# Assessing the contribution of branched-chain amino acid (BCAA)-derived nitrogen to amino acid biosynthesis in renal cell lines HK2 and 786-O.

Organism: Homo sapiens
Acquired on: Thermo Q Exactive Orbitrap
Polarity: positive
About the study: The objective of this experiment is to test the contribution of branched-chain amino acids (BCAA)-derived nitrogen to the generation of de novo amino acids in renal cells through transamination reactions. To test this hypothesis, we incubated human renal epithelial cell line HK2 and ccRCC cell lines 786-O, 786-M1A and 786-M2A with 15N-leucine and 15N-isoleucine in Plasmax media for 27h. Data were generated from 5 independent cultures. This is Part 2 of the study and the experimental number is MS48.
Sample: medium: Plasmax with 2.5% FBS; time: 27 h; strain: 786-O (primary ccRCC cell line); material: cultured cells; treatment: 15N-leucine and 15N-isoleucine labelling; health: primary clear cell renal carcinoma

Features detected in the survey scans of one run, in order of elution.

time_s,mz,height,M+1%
210,131.106,1.0e5,-
210,230.247,8.5e4,-
211,100.112,1.0e6,-
211,114.063,4.9e5,-
211,229.154,4.6e5,19
211,223.096,1.4e5,-
211,141.091,9.9e4,-
211,139.050,9.7e4,-
211,277.125,9.4e4,-
212,137.045,1.3e5,-
212,137.068,1.1e5,-
212,199.180,9.6e4,-
214,180.044,1.8e5,-
214,277.198,1.2e5,-
214,115.075,9.6e4,-
214,176.989,8.1e4,-
215,174.992,1.9e5,-
215,166.077,1.8e5,-
215,139.050,1.1e5,-
215,300.289,8.9e4,-
215,159.065,8.5e4,-
215,172.152,8.4e4,-
216,100.112,9.8e5,-
216,276.179,4.0e5,-
216,144.138,1.4e5,-
216,263.109,1.1e5,-
216,120.084,1.1e5,-
217,320.294,3.6e5,26
217,166.093,3.4e5,-
217,195.087,2.7e5,-
217,166.098,1.6e5,-
217,166.063,1.5e5,-
217,212.104,1.2e5,-
219,118.065,4.5e5,-
219,144.080,3.3e5,-
219,190.086,3.2e5,-
219,397.110,1.4e5,-
219,215.093,1.2e5,-
219,237.086,1.1e5,-
219,158.092,9.2e4,-
219,121.077,8.4e4,-
220,207.112,7.7e5,14
220,216.066,5.0e5,-
220,210.049,4.4e5,-
220,131.049,3.4e5,-
220,149.059,3.0e5,-
220,167.083,2.5e5,-
220,137.080,1.5e5,-
220,212.086,1.4e5,-
220,404.216,1.3e5,-
220,494.082,1.2e5,-
220,112.120,1.1e5,-
220,91.054,1.0e5,-
220,220.177,9.8e4,-
221,250.042,3.0e5,-
221,275.103,1.9e5,-
221,107.049,1.9e5,-
221,316.013,1.6e5,-
221,246.133,1.4e5,-
221,492.085,1.4e5,-
221,421.136,1.3e5,-
221,120.076,1.3e5,-
221,143.081,1.3e5,-
221,195.048,1.2e5,-
221,356.005,9.5e4,-
221,281.139,8.7e4,-
223,214.098,1.6e5,-
223,196.080,1.5e5,-
223,155.046,1.5e5,-
223,166.109,1.2e5,-
223,103.086,9.1e4,-
224,98.984,6.3e5,-
224,228.097,4.8e5,-
224,227.138,2.9e5,-
224,212.105,1.6e5,-
224,228.268,1.1e5,-
224,237.195,9.4e4,-
224,227.200,8.3e4,-
224,236.915,8.2e4,-
225,159.062,5.0e5,-
225,118.049,2.2e5,-
225,102.074,9.4e4,-
225,146.081,9.2e4,-
226,315.157,1.2e5,-
226,139.049,1.1e5,-
226,333.188,9.9e4,-
226,215.077,9.1e4,-
228,112.112,5.4e5,-
228,139.097,3.3e5,-
228,201.123,1.6e5,-
230,79.021,1.0e5,-
230,212.127,8.9e4,-
232,171.076,1.8e5,-
232,219.097,1.6e5,-
232,131.047,1.4e5,-
232,139.050,1.1e5,-
232,112.070,8.7e4,-
232,179.048,8.3e4,-
232,430.070,8.0e4,-
233,198.087,1.7e5,-
233,137.045,1.6e5,-
233,217.117,1.6e5,-
233,128.070,1.5e5,-
234,159.027,1.3e5,-
237,309.202,3.0e5,-
237,155.117,1.1e5,-
237,254.172,9.4e4,-
237,233.149,8.3e4,-
238,262.164,7.7e5,17
238,274.909,1.1e5,-
239,187.107,2.1e5,-
239,148.096,1.5e5,-
240,133.105,3.1e5,-
242,112.050,5.8e5,-
242,405.198,2.3e5,-
242,250.079,1.6e5,-
242,348.989,1.3e5,-
242,104.107,1.1e5,-
242,204.092,9.5e4,-
242,204.149,8.0e4,-
243,121.072,1.6e5,-
243,316.187,1.1e5,-
243,350.986,1.1e5,-
243,117.102,8.1e4,-
244,102.066,2.7e5,-
244,204.138,1.1e5,-
245,136.075,9.9e5,-
247,164.091,8.2e4,-
248,88.075,7.4e5,-
248,460.099,1.4e5,-
249,173.128,4.2e5,-
249,220.181,2.3e5,-
249,133.093,2.2e5,-
249,205.119,2.2e5,-
249,204.040,1.3e5,-
249,133.085,1.1e5,-
251,174.125,8.3e5,9
251,129.102,3.2e5,-
251,419.313,2.4e5,-
251,217.055,2.3e5,-
251,177.062,2.0e5,-
251,461.095,1.6e5,-
251,164.066,1.1e5,-
251,571.459,1.0e5,-
251,191.127,1.0e5,-
251,154.086,9.0e4,-
252,371.229,3.5e5,25
252,144.101,2.5e5,-
252,189.086,2.1e5,-
252,388.226,1.5e5,-
252,283.026,1.3e5,-
252,176.065,1.2e5,-
252,246.133,8.5e4,-
253,204.144,1.8e5,-
253,204.104,1.3e5,-
253,204.158,1.2e5,-
254,187.126,8.3e4,-
256,85.027,2.0e5,-
256,106.050,1.5e5,-
256,213.159,1.2e5,-
256,260.185,1.2e5,-
256,211.068,1.1e5,-
256,365.206,8.8e4,-
257,250.050,5.2e5,-
257,145.049,4.9e5,-
257,205.120,4.2e5,-
257,148.060,4.0e5,-
257,212.084,2.1e5,-
257,106.086,1.9e5,-
257,142.086,1.4e5,-
257,131.053,1.1e5,-
257,206.101,8.3e4,-
257,322.153,8.0e4,-
258,98.984,6.6e5,-
258,116.070,3.2e5,-
258,131.047,1.7e5,-
258,406.221,1.2e5,-
258,117.067,9.7e4,-
258,462.145,9.5e4,-
258,217.068,9.0e4,-
260,204.112,9.4e5,-
260,204.135,3.4e5,-
260,204.087,2.4e5,-
260,204.044,2.3e5,-
260,176.037,1.5e5,-
260,209.091,1.5e5,-
260,142.116,1.3e5,-
260,184.058,1.0e5,-
261,204.093,4.4e5,-
261,204.107,2.0e5,-
261,118.049,1.7e5,-
261,600.465,1.3e5,-
261,166.143,1.1e5,-
261,153.091,9.9e4,-
262,556.440,1.4e5,-
262,170.117,1.4e5,-
262,141.090,8.7e4,-
264,512.414,1.7e5,-
264,215.023,1.1e5,-
264,236.915,1.1e5,-
